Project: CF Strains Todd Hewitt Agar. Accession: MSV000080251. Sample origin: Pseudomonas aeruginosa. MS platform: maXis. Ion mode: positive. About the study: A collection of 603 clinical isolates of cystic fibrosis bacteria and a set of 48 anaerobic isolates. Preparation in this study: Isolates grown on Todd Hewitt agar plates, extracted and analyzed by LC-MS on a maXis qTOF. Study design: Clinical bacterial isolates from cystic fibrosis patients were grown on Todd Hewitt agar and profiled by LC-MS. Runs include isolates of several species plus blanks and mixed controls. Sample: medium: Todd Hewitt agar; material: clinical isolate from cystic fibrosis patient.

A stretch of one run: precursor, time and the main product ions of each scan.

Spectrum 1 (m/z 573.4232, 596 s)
m/z 77.9265 (9) 125.0818 (11) 176.0627 (10) 195.0668 (10) 202.1166 (9) 223.0651 (14) 224.1055 (11) 234.7370 (11) 247.1036 (27) 248.0894 (21) 248.1272 (15) 288.1893 (11) 309.2084 (9) 314.2063 (10) 331.1566 (9) 331.2379 (22) 361.2133 (13) 377.2457 (24) 407.0920 (10) 418.2499 (10) 460.2701 (16) 461.2991 (15) 462.2841 (15) 462.2941 (14) 513.4116 (10) 527.3698 (18) 528.3610 (9) 573.4219 (100).

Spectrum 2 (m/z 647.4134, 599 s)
m/z 59.8954 (17) 90.8894 (15) 107.0863 (14) 127.9794 (15) 149.1000 (13) 165.0887 (13) 215.1607 (12) 235.1387 (32) 236.1698 (12) 244.1021 (12) 245.0099 (14) 263.1310 (39) 264.1275 (23) 281.1404 (19) 282.1317 (12) 284.8055 (18) 286.9735 (15) 299.1507 (19) 348.4099 (16) 351.8097 (15) 461.1039 (12) 475.2620 (16) 550.4738 (13) 587.3813 (16) 587.4362 (12) 588.4126 (21) 645.4886 (44) 647.4089 (100).

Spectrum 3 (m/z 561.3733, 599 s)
m/z 152.0811 (16) 222.9782 (16) 237.1132 (43) 244.1829 (18) 247.0836 (16) 256.1301 (15) 271.0757 (14) 274.1709 (16) 322.1267 (16) 327.2347 (16) 380.0169 (18) 427.2899 (14) 429.0134 (14) 450.2490 (30) 475.3116 (19) 502.3843 (14) 515.3162 (22) 521.3015 (15) 536.3630 (14) 543.4489 (14) 555.3680 (15) 558.1027 (15) 558.3939 (15) 558.7698 (17) 559.1364 (22) 559.3803 (56) 559.5129 (42) 561.3755 (100).

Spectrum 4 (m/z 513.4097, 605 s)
m/z 119.1590 (4) 123.1324 (6) 130.0679 (6) 147.1136 (5) 152.0662 (4) 174.9084 (4) 175.0346 (5) 177.0603 (6) 189.1585 (4) 207.1017 (5) 236.1329 (4) 242.2388 (5) 256.2582 (7) 261.1266 (4) 271.2161 (6) 295.2286 (4) 317.1151 (4) 318.7966 (4) 326.8173 (10) 373.1343 (4) 375.2725 (4) 400.8810 (5) 426.7964 (9) 462.9408 (4) 471.2889 (4) 511.2719 (5) 511.3591 (5) 513.4091 (100).

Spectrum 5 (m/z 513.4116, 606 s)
m/z 176.0671 (2) 184.8872 (3) 184.9227 (2) 192.9615 (2) 199.0453 (2) 210.1136 (2) 219.1608 (2) 275.1128 (2) 284.0574 (2) 285.8124 (2) 286.1789 (2) 318.7953 (2) 336.2317 (2) 340.2021 (2) 352.2978 (2) 354.9183 (2) 360.1432 (2) 363.8688 (2) 372.6736 (2) 401.2217 (3) 451.8569 (2) 452.3769 (2) 474.2843 (2) 477.7585 (2) 495.0408 (2) 510.3417 (2) 511.5145 (2) 513.4124 (100).

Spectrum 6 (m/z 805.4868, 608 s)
m/z 103.0517 (12) 114.1395 (12) 163.1124 (24) 189.0766 (11) 267.1180 (26) 291.2119 (17) 367.2937 (12) 415.1765 (81) 415.2430 (12) 416.1725 (28) 449.3843 (11) 471.2347 (63) 472.2467 (24) 505.4184 (14) 527.2974 (100) 527.3818 (13) 528.2988 (33) 529.3050 (12) 544.3802 (11) 563.2179 (39) 564.2335 (32) 581.2370 (14) 583.3474 (11) 619.2917 (14) 675.3428 (12) 676.3508 (17) 677.3612 (11) 731.4136 (19).

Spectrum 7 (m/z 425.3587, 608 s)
m/z 149.8850 (4) 187.0537 (5) 215.1343 (5) 222.2810 (2) 233.1457 (5) 274.2662 (4) 310.3652 (4) 357.1466 (3) 364.8784 (2) 376.8416 (5) 380.3792 (5) 393.3503 (3) 421.6906 (3) 423.1901 (3) 423.2964 (3) 425.3580 (100).

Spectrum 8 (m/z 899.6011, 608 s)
m/z 117.0871 (9) 157.1282 (9) 200.1238 (7) 215.1401 (8) 217.2651 (6) 219.1739 (20) 219.2152 (10) 220.1740 (7) 238.1136 (7) 258.1637 (6) 261.1844 (6) 302.1204 (6) 322.0943 (5) 408.2463 (7) 434.2293 (6) 489.2374 (6) 575.1467 (7) 597.3885 (5) 681.4269 (11) 695.4839 (7) 697.3673 (6) 704.4566 (8) 732.4351 (6) 737.4741 (6) 749.5184 (6) 795.5901 (7) 896.5698 (7) 899.5980 (100).

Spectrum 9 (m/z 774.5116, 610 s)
m/z 87.0446 (9) 117.0883 (4) 132.1051 (5) 156.0959 (5) 229.1443 (5) 254.9923 (5) 281.1803 (5) 288.1668 (5) 295.1197 (7) 295.1469 (4) 316.1543 (9) 334.1658 (16) 335.1664 (6) 345.2001 (5) 351.1611 (5) 353.1849 (7) 371.0908 (6) 382.3417 (5) 602.3688 (5) 607.3275 (6) 636.4851 (5) 662.3751 (7) 712.4771 (5) 714.4881 (11) 770.5361 (6) 771.4791 (6) 772.4967 (13) 774.5108 (100).

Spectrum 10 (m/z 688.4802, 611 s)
m/z 89.1017 (16) 139.1448 (15) 157.1383 (14) 159.1307 (15) 181.9559 (14) 207.1076 (14) 251.0896 (31) 252.0896 (15) 267.1102 (18) 280.9937 (14) 329.1181 (15) 341.1308 (14) 371.2401 (15) 459.3042 (14) 519.2816 (17) 523.4620 (14) 530.6600 (16) 539.4474 (17) 551.5060 (26) 576.3420 (28) 576.3755 (20) 582.0281 (16) 632.4849 (17) 633.4372 (16) 685.4366 (32) 686.4579 (49) 686.8065 (19) 688.4763 (100).

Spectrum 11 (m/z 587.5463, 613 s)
m/z 115.0740 (20) 117.0873 (17) 139.0770 (16) 151.1487 (15) 177.0871 (100) 193.0493 (24) 193.1145 (21) 194.1485 (17) 197.0650 (22) 200.9519 (19) 207.1365 (28) 211.0567 (39) 213.0737 (29) 281.1696 (24) 296.0394 (16) 335.2163 (32) 337.2409 (17) 353.2397 (17) 362.1540 (15) 374.8576 (17) 391.2838 (17) 441.3312 (15) 442.3499 (21) 459.3274 (17) 479.2535 (43) 531.3630 (25) 585.4404 (25) 587.5488 (86).

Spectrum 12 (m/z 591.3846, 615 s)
m/z 93.0704 (14) 108.0201 (16) 121.0632 (14) 123.0397 (15) 165.0461 (22) 167.0971 (16) 183.0632 (17) 185.0769 (13) 213.0746 (24) 231.0620 (14) 235.2082 (14) 292.7778 (13) 305.1166 (13) 323.1762 (15) 335.2220 (35) 418.2271 (15) 419.2419 (26) 421.2451 (13) 442.3196 (13) 479.2561 (44) 480.2576 (16) 531.3679 (40) 531.4200 (13) 532.3657 (17) 588.5436 (26) 588.5817 (16) 589.4370 (16) 591.3815 (100).

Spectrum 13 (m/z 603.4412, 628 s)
m/z 143.0959 (35) 154.0464 (25) 162.0533 (41) 164.9204 (25) 174.9063 (31) 207.0565 (29) 267.1172 (25) 281.1375 (27) 308.9108 (26) 358.7573 (25) 363.1784 (38) 368.2973 (25) 371.1566 (26) 378.2022 (26) 393.3907 (25) 404.3085 (27) 415.2744 (26) 459.0197 (36) 465.3536 (29) 488.3640 (27) 490.3156 (87) 493.2791 (33) 529.2424 (28) 600.4186 (36) 600.6135 (26) 601.4193 (44) 601.4619 (47) 603.4409 (100).

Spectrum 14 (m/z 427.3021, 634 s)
m/z 85.0250 (12) 90.9767 (11) 140.9583 (11) 158.0193 (15) 158.9604 (10) 159.0606 (11) 163.1609 (13) 165.1041 (15) 167.1154 (18) 176.0595 (13) 180.1852 (10) 184.8867 (9) 185.8895 (13) 186.8991 (9) 190.8984 (34) 202.1145 (14) 228.2276 (14) 278.7690 (12) 295.0140 (11) 301.1438 (12) 311.1823 (10) 329.1834 (13) 331.0652 (11) 343.3745 (12) 371.3324 (16) 386.2469 (11) 425.3554 (12) 427.3017 (100).

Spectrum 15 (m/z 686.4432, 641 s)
m/z 117.0872 (46) 137.0680 (42) 176.0609 (44) 191.1765 (47) 203.1019 (41) 210.0476 (63) 225.1983 (46) 237.2189 (58) 252.2728 (62) 260.1866 (44) 263.1386 (64) 286.1827 (45) 311.2522 (46) 371.1674 (51) 383.1897 (46) 415.0995 (54) 418.6633 (44) 457.9803 (42) 469.3623 (44) 481.2504 (46) 491.6504 (41) 516.3645 (43) 549.4830 (100) 617.5045 (59) 618.5292 (43) 624.2328 (59) 647.3551 (55) 683.4475 (49).

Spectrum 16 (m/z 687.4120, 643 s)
m/z 96.0863 (8) 107.9726 (8) 135.1199 (6) 150.0701 (6) 161.0170 (6) 162.9044 (6) 182.0792 (7) 228.0802 (6) 262.0111 (6) 280.2677 (11) 376.9268 (7) 419.3712 (7) 438.7859 (7) 444.4400 (6) 510.3244 (7) 523.4946 (6) 538.4229 (6) 546.4931 (6) 549.4874 (16) 560.5192 (10) 584.4526 (6) 616.5085 (6) 617.5034 (10) 661.6765 (7) 685.3613 (16) 685.4313 (39) 685.5676 (8) 687.4111 (100).

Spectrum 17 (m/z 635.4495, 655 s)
m/z 132.9844 (5) 141.1315 (5) 162.0449 (8) 172.1145 (6) 224.9007 (5) 226.9494 (4) 252.9624 (5) 261.2627 (5) 283.2686 (5) 286.2172 (5) 310.3209 (5) 347.1764 (5) 404.4330 (5) 409.1940 (6) 421.2597 (5) 471.3341 (4) 471.4290 (6) 521.3146 (18) 522.3101 (6) 522.3490 (5) 523.3219 (17) 550.9794 (5) 574.4414 (9) 588.4407 (5) 633.4351 (57) 633.5193 (7) 633.6074 (5) 635.4512 (100).

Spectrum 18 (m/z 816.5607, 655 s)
m/z 87.0458 (14) 116.0787 (15) 203.1298 (11) 233.1752 (18) 257.2393 (12) 259.1623 (13) 263.0878 (12) 265.1022 (11) 273.1786 (11) 284.1559 (12) 286.1808 (13) 288.1935 (57) 289.2038 (19) 306.1606 (11) 323.1383 (12) 336.7912 (22) 391.2846 (11) 583.8107 (13) 600.4901 (12) 685.0775 (11) 738.5787 (14) 745.5971 (14) 757.5269 (12) 813.5564 (17) 813.5952 (21) 814.5517 (31) 815.0233 (29) 816.5586 (100).

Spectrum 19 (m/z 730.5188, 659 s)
m/z 166.0631 (12) 175.0399 (22) 193.0803 (14) 205.1040 (11) 226.9687 (12) 237.0733 (13) 257.0958 (13) 279.0793 (13) 305.2000 (11) 328.0080 (13) 384.8839 (11) 400.2683 (16) 450.2190 (12) 495.4038 (12) 526.2591 (15) 539.3547 (12) 553.6963 (11) 563.4594 (12) 590.4799 (15) 618.3921 (20) 669.8058 (12) 670.5264 (12) 676.3664 (15) 686.4382 (17) 727.4614 (30) 727.9496 (14) 728.5048 (29) 730.5171 (100).

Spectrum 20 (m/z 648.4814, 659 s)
m/z 107.9671 (34) 137.0657 (54) 139.0861 (34) 146.0570 (36) 177.0789 (31) 190.1181 (43) 211.0584 (48) 230.1487 (38) 258.1413 (38) 276.1518 (47) 286.1433 (100) 304.1507 (31) 345.2109 (34) 363.1700 (46) 378.2196 (50) 379.2961 (34) 406.2256 (66) 423.1893 (31) 476.3128 (39) 490.3476 (40) 535.3427 (37) 537.3459 (31) 588.4387 (51) 601.5500 (31) 645.5189 (36) 646.4066 (36) 646.9124 (33) 646.9471 (37).

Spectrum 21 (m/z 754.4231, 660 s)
m/z 158.9607 (6) 182.0752 (7) 199.0826 (6) 199.1050 (6) 211.0636 (7) 216.9192 (11) 222.0892 (6) 226.9479 (13) 234.0824 (7) 246.1446 (6) 319.1446 (7) 334.1440 (6) 336.1456 (10) 427.3034 (6) 449.1822 (6) 492.2029 (7) 497.2843 (6) 499.1916 (7) 553.3835 (8) 596.2530 (9) 638.3082 (9) 639.2994 (8) 736.4082 (8) 737.4282 (6) 750.5303 (13) 752.4658 (7) 752.6593 (6) 754.4217 (100).

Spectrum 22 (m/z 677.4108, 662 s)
m/z 137.0637 (13) 143.1032 (12) 172.1177 (18) 177.0716 (12) 200.9522 (13) 203.0827 (18) 216.9174 (12) 226.9655 (17) 243.8575 (16) 269.2075 (13) 288.1947 (12) 300.3240 (13) 306.2266 (12) 370.8162 (13) 372.1611 (13) 396.2510 (13) 404.9248 (16) 419.3563 (12) 434.2020 (12) 460.2604 (13) 558.9735 (13) 585.3679 (14) 611.3385 (15) 633.4871 (12) 671.8525 (12) 674.4796 (15) 675.4925 (16) 677.4073 (100).

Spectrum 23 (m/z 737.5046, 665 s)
m/z 120.9701 (16) 163.8228 (17) 179.1790 (13) 184.0710 (15) 221.0789 (31) 239.0906 (81) 240.1228 (14) 257.1096 (15) 284.9619 (15) 288.7801 (16) 308.1407 (15) 310.1855 (16) 391.2871 (14) 391.3255 (14) 497.2989 (17) 553.3928 (24) 562.3603 (16) 575.5232 (19) 647.4288 (26) 648.4576 (18) 669.5406 (15) 671.5153 (18) 699.4191 (18) 733.4910 (18) 734.4865 (15) 734.9501 (14) 735.4963 (100) 737.5051 (22).

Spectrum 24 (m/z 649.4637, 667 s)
m/z 97.0789 (6) 115.0864 (6) 167.0383 (5) 193.0536 (5) 195.0691 (10) 210.1198 (5) 211.0552 (14) 213.0755 (9) 226.9470 (7) 266.2794 (6) 276.1563 (6) 276.6984 (5) 351.2963 (8) 365.1870 (6) 378.3024 (6) 378.8193 (5) 425.2210 (5) 475.2991 (6) 535.3218 (20) 537.3371 (9) 538.3481 (7) 587.4224 (5) 589.4533 (5) 590.4936 (9) 647.4489 (67) 647.5394 (13) 647.5940 (6) 649.4653 (100).

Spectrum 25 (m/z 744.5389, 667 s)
m/z 108.1381 (15) 164.0087 (17) 186.1254 (17) 194.9997 (13) 197.0817 (14) 271.1086 (13) 286.1761 (12) 287.1994 (13) 289.1669 (15) 331.1810 (17) 371.1677 (15) 409.2035 (13) 452.1580 (12) 483.9803 (12) 520.2662 (14) 545.9361 (13) 632.4028 (17) 633.4432 (15) 645.3640 (13) 673.4649 (15) 682.4351 (13) 699.4056 (18) 700.4104 (15) 701.4323 (15) 705.0172 (14) 742.4503 (14) 742.5299 (43) 744.5389 (100).

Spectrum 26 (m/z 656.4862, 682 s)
m/z 91.0036 (11) 163.0726 (11) 163.1056 (13) 167.0337 (13) 177.1142 (12) 216.9236 (12) 226.9534 (11) 233.1681 (11) 235.1668 (11) 241.1953 (12) 252.2012 (12) 255.1585 (14) 260.1620 (16) 264.1215 (17) 273.1099 (12) 295.1789 (11) 354.8888 (12) 432.2368 (20) 483.4353 (12) 490.9605 (12) 511.3015 (13) 544.3583 (27) 545.3729 (16) 546.3758 (25) 547.3813 (17) 610.8035 (11) 654.4451 (16) 656.4902 (100).

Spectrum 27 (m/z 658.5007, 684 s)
m/z 90.9919 (5) 132.9888 (5) 163.0442 (5) 179.0742 (5) 184.9151 (5) 216.9229 (8) 225.0751 (14) 226.0885 (8) 320.1820 (6) 322.1279 (6) 370.2493 (8) 432.2390 (12) 434.2496 (13) 437.2014 (5) 443.3918 (5) 476.5700 (5) 544.3615 (25) 545.3646 (19) 546.3749 (29) 547.3813 (11) 551.4499 (5) 589.4769 (5) 601.4410 (14) 610.2174 (5) 654.8431 (6) 656.4854 (77) 656.5593 (6) 658.5001 (100).

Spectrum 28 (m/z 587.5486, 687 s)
m/z 90.9764 (7) 155.1267 (6) 175.0405 (7) 184.8856 (8) 200.9578 (6) 206.1223 (6) 213.1161 (6) 216.9225 (8) 226.9520 (6) 229.0035 (7) 244.8674 (6) 257.9155 (9) 265.1003 (7) 300.8029 (6) 310.3067 (5) 311.2933 (5) 362.9948 (6) 445.2821 (7) 459.3324 (6) 465.4181 (7) 480.2141 (6) 516.0270 (6) 544.4470 (6) 546.4481 (6) 571.4454 (6) 584.5935 (6) 585.4678 (6) 587.5481 (100).

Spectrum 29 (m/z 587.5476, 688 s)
m/z 115.0763 (11) 132.9912 (7) 158.9682 (8) 173.0945 (8) 175.0274 (7) 176.0633 (10) 184.8884 (10) 213.0060 (8) 216.9216 (7) 242.8930 (8) 247.0311 (7) 270.3078 (8) 283.2718 (9) 291.2333 (10) 298.9956 (7) 302.9964 (9) 329.2778 (8) 330.9755 (9) 336.8640 (8) 384.1252 (7) 386.0602 (8) 386.1657 (8) 403.2982 (9) 429.2782 (7) 460.3329 (7) 585.1899 (8) 585.4159 (7) 587.5478 (100).

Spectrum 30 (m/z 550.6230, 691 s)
m/z 107.9621 (10) 127.0363 (15) 135.0041 (11) 162.0552 (11) 174.0601 (12) 175.0331 (10) 176.0644 (12) 184.8857 (11) 197.9808 (14) 204.0510 (10) 243.9309 (13) 245.1495 (10) 256.2537 (13) 290.1033 (12) 304.1622 (11) 312.0447 (10) 314.1870 (18) 349.3486 (10) 364.3049 (11) 379.9774 (11) 468.2122 (10) 490.3104 (13) 503.0654 (10) 507.4221 (12) 547.4272 (11) 548.5042 (12) 548.9301 (14) 550.6235 (100).

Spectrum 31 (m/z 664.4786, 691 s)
m/z 186.9774 (13) 192.0457 (13) 225.0696 (14) 226.9464 (45) 227.0932 (14) 268.9355 (17) 320.8536 (13) 359.8526 (15) 362.9216 (15) 384.7354 (14) 403.1367 (13) 409.8743 (14) 410.0272 (14) 425.1345 (17) 438.8893 (14) 510.5547 (24) 511.5579 (20) 529.0255 (13) 588.5197 (15) 603.3988 (16) 607.3922 (19) 648.6341 (13) 650.8181 (16) 661.4645 (100) 661.5500 (27) 662.4778 (59) 662.9340 (15) 664.4880 (65).

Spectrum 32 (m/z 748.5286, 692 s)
m/z 58.0527 (13) 118.0827 (15) 139.0366 (13) 153.0973 (14) 177.0468 (11) 189.0544 (13) 229.0926 (13) 251.0961 (13) 255.1790 (14) 272.9832 (12) 279.0469 (14) 331.2305 (11) 332.9549 (13) 402.2879 (13) 406.2878 (12) 424.2639 (11) 622.9603 (12) 647.5455 (13) 666.5262 (32) 683.4094 (12) 684.4180 (12) 688.5092 (46) 689.5164 (31) 702.3977 (39) 703.3989 (29) 738.6284 (12) 744.5287 (22) 748.5329 (100).

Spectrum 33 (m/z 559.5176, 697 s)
m/z 90.9756 (8) 110.0319 (8) 125.0262 (8) 158.9633 (5) 162.0537 (7) 174.9487 (9) 186.9093 (11) 207.1771 (6) 219.9261 (8) 226.1159 (6) 226.9476 (8) 254.8314 (7) 289.1001 (6) 325.2144 (7) 330.1336 (6) 357.1482 (6) 399.2288 (5) 425.0220 (8) 457.2753 (12) 461.0202 (6) 478.1085 (7) 515.3092 (8) 515.4362 (5) 516.3183 (6) 557.4427 (15) 557.4907 (6) 557.7948 (8) 559.5162 (100).

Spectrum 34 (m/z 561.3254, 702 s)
m/z 144.0155 (12) 216.9175 (10) 256.1564 (9) 282.2824 (9) 340.3577 (10) 341.1907 (8) 352.2510 (11) 357.1970 (10) 388.3371 (10) 396.1167 (13) 411.3185 (9) 434.2975 (9) 452.3029 (12) 457.2843 (12) 472.3144 (11) 493.2490 (11) 501.4329 (10) 503.2954 (9) 515.3222 (12) 516.8361 (12) 541.9317 (9) 555.7026 (9) 559.1241 (10) 559.3813 (68) 559.4647 (12) 559.5124 (18) 559.5661 (10) 561.3321 (100).

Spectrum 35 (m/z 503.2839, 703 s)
m/z 143.0150 (20) 169.0408 (18) 311.1826 (16) 329.2126 (15) 357.1851 (17) 371.1527 (17) 393.2173 (10) 399.2320 (9) 407.6812 (9) 437.2432 (14) 443.3291 (20) 457.2750 (37) 458.2746 (13) 465.3792 (13) 498.0014 (9) 501.3649 (11) 503.2828 (100).

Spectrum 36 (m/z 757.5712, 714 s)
m/z 163.0322 (12) 178.0867 (13) 184.0802 (14) 200.9527 (12) 204.9772 (19) 208.8777 (12) 226.9527 (13) 305.2123 (16) 313.1928 (12) 329.2534 (12) 352.8938 (18) 355.0649 (13) 371.0928 (16) 382.9971 (12) 399.0190 (12) 442.1302 (15) 460.0995 (12) 476.2116 (12) 488.0056 (12) 515.3725 (12) 629.5121 (13) 638.5120 (14) 645.4392 (31) 646.4461 (13) 680.5388 (12) 714.0117 (12) 737.5272 (15) 757.5760 (100).

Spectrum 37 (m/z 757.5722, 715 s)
m/z 132.9894 (9) 135.0076 (10) 184.0722 (11) 195.0008 (12) 207.0632 (11) 216.9200 (19) 218.9248 (19) 225.1102 (8) 226.9486 (20) 233.0564 (11) 285.0154 (10) 293.2326 (10) 301.2111 (8) 311.0122 (9) 314.2148 (10) 331.2082 (9) 355.0677 (15) 371.0970 (10) 384.9063 (11) 393.8777 (9) 396.9245 (9) 518.9595 (10) 535.8740 (9) 623.0950 (9) 669.4096 (10) 686.3603 (9) 755.9926 (10) 757.5754 (100).

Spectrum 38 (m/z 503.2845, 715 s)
m/z 45.9183 (11) 90.9772 (15) 97.1049 (17) 100.0814 (11) 135.0445 (14) 144.9215 (11) 165.0182 (11) 176.0685 (13) 178.9209 (12) 184.8851 (20) 225.1013 (15) 227.0891 (16) 260.1754 (13) 272.7624 (10) 294.2411 (12) 301.2180 (11) 320.8648 (11) 341.2108 (12) 369.2955 (11) 371.1673 (10) 399.2287 (15) 445.2419 (12) 457.2820 (49) 457.3835 (14) 459.2945 (12) 501.3054 (12) 501.3465 (10) 503.2849 (100).

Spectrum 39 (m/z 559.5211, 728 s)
m/z 112.0898 (11) 135.0010 (10) 148.0038 (13) 158.9628 (12) 161.0210 (11) 162.0519 (12) 162.9972 (10) 165.9290 (9) 172.9805 (12) 174.9470 (9) 176.0663 (11) 216.9230 (14) 222.9743 (11) 226.9497 (15) 227.9472 (11) 254.1477 (16) 289.9947 (11) 304.1378 (13) 312.3238 (15) 411.2926 (12) 425.0079 (12) 426.9938 (11) 457.2818 (11) 488.3412 (12) 515.3164 (25) 556.3995 (12) 557.0468 (13) 559.5204 (100).

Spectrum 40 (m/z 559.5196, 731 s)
m/z 90.9771 (13) 97.1010 (13) 114.1085 (17) 150.9809 (16) 158.9673 (12) 163.0019 (20) 176.0421 (13) 182.8942 (14) 184.9810 (14) 187.1150 (11) 216.9198 (12) 226.9508 (20) 255.0893 (15) 269.9919 (11) 282.2834 (12) 285.9862 (12) 286.8138 (11) 295.1353 (13) 299.0243 (13) 331.1793 (14) 345.7936 (12) 357.1530 (17) 380.8298 (14) 425.2036 (14) 495.3766 (11) 537.1634 (13) 557.4474 (19) 559.5214 (100).

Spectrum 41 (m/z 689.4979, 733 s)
m/z 74.0506 (11) 90.9754 (8) 128.9514 (7) 148.9506 (7) 158.9613 (7) 164.0103 (9) 216.9222 (8) 226.9513 (16) 280.2563 (7) 287.1439 (8) 329.2431 (8) 352.9615 (8) 358.1870 (9) 364.8584 (8) 397.2940 (7) 399.1943 (10) 421.4897 (8) 465.2661 (9) 498.9848 (8) 505.3355 (8) 551.4949 (8) 561.4836 (9) 577.3671 (20) 685.4467 (7) 686.4355 (13) 686.4755 (11) 686.9700 (8) 689.5033 (100).

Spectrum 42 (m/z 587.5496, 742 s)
m/z 130.1637 (11) 158.9612 (8) 161.0124 (11) 175.0721 (9) 176.0203 (11) 176.0686 (10) 178.0703 (10) 212.1422 (9) 226.9483 (23) 241.0530 (12) 253.9655 (10) 286.9574 (9) 300.3066 (8) 309.7397 (9) 311.2915 (8) 313.0337 (9) 346.9207 (11) 347.2206 (8) 368.2175 (8) 430.8076 (11) 442.9486 (9) 460.3242 (9) 518.2830 (9) 520.2490 (8) 545.4634 (9) 585.5086 (15) 585.5398 (12) 587.5490 (100).

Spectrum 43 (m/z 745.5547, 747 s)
m/z 126.9760 (12) 176.0646 (12) 184.9797 (13) 195.0052 (12) 216.9294 (14) 238.9027 (14) 241.0770 (14) 265.1902 (18) 278.9911 (11) 288.1870 (16) 301.2021 (12) 310.2988 (12) 311.0066 (14) 312.0381 (12) 313.1981 (12) 324.8081 (16) 414.0469 (11) 430.9135 (11) 541.3975 (14) 607.3910 (16) 633.4349 (11) 633.5601 (12) 634.4447 (26) 657.5867 (12) 685.4861 (17) 701.4244 (19) 742.4955 (14) 745.5550 (100).

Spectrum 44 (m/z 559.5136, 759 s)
m/z 80.9470 (26) 90.9762 (20) 124.0896 (26) 132.9886 (19) 134.9213 (15) 141.0862 (20) 158.9654 (21) 162.0488 (32) 175.0533 (18) 184.8894 (20) 184.9744 (14) 200.9461 (17) 201.0194 (24) 209.1210 (18) 212.9706 (15) 218.9212 (19) 226.9494 (34) 261.2234 (15) 275.0210 (16) 284.8090 (15) 290.9646 (15) 302.9645 (17) 357.1320 (16) 465.0269 (14) 512.3746 (15) 556.5468 (17) 557.4362 (35) 559.5135 (100).

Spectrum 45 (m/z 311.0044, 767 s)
m/z 115.0519 (42) 146.0563 (97) 156.0851 (36) 162.0495 (28) 166.9036 (43) 169.0886 (43) 174.0520 (40) 175.0296 (28) 175.0592 (100) 176.0639 (28) 177.0489 (52) 182.0527 (45) 184.8813 (39) 186.0536 (41) 188.0738 (41) 193.8951 (24) 198.0415 (34) 199.0541 (37) 199.1369 (46) 200.0638 (32) 202.0821 (43) 219.0728 (39) 227.0923 (27) 229.0948 (32) 268.0875 (37) 293.9749 (39) 309.1297 (25) 309.1665 (45).

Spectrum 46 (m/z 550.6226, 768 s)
m/z 115.9619 (12) 133.0862 (10) 158.9646 (14) 175.0414 (9) 176.0608 (10) 205.1055 (11) 214.1252 (12) 246.9537 (9) 270.1548 (11) 288.1961 (19) 289.1901 (17) 296.3277 (10) 298.3482 (12) 310.8327 (9) 314.2100 (9) 314.7811 (11) 357.1454 (10) 413.2597 (10) 418.2536 (12) 429.2698 (9) 453.3896 (11) 507.3343 (10) 511.5070 (10) 531.3434 (10) 532.4116 (11) 547.2964 (10) 547.3643 (9) 550.6226 (100).

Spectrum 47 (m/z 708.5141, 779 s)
m/z 98.9213 (9) 101.0562 (7) 115.9291 (7) 218.9164 (10) 279.1932 (7) 297.2253 (8) 322.1593 (8) 384.1496 (8) 384.8240 (8) 439.2011 (10) 440.2066 (11) 495.2674 (50) 496.2707 (21) 551.3318 (92) 552.3293 (34) 553.3405 (7) 568.8411 (6) 607.3938 (85) 608.3994 (37) 609.3967 (12) 610.4001 (7) 611.5170 (7) 638.9241 (7) 663.4568 (100) 664.4560 (36) 665.4743 (11) 704.9720 (6) 705.5396 (9).

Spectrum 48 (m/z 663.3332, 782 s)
m/z 200.9126 (5) 226.9044 (7) 233.1311 (4) 307.0556 (5) 383.0697 (5) 396.9938 (4) 439.1228 (25) 439.2398 (4) 440.1216 (8) 471.4374 (3) 493.5689 (3) 494.1255 (3) 495.1768 (100) 495.2452 (3) 496.1768 (34) 497.1821 (5) 510.4595 (5) 516.2487 (3) 551.2269 (85) 551.3419 (4) 552.1760 (3) 552.2285 (34) 553.2389 (5) 607.2795 (49) 607.3666 (4) 608.2805 (12) 609.2905 (6) 663.3327 (17).

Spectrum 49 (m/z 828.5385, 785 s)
m/z 118.0894 (12) 120.0787 (11) 125.0679 (10) 148.0845 (6) 162.0984 (7) 163.1174 (8) 165.1126 (6) 166.0961 (100) 167.1005 (7) 185.1094 (9) 195.1437 (8) 218.9209 (7) 275.2382 (8) 415.3219 (11) 430.9133 (8) 484.8019 (8) 488.7713 (8) 537.3897 (12) 539.3870 (8) 607.3942 (7) 607.4641 (7) 685.4280 (15) 685.5586 (9) 688.4522 (8) 697.5248 (7) 701.3943 (7) 716.0059 (8) 762.4999 (7).

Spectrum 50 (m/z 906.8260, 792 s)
m/z 124.0855 (20) 158.9598 (17) 200.9551 (15) 226.9501 (100) 228.9525 (12) 233.1679 (13) 242.2827 (35) 243.2902 (15) 243.9435 (14) 244.2209 (14) 245.1787 (15) 247.1643 (13) 294.9423 (15) 310.9181 (14) 362.9261 (49) 430.9136 (68) 430.9874 (13) 498.9014 (21) 506.8739 (13) 563.0229 (12) 566.8218 (12) 566.8843 (26) 567.8986 (13) 608.3768 (12) 634.8818 (15) 639.2392 (13) 701.7289 (12) 702.8638 (24).
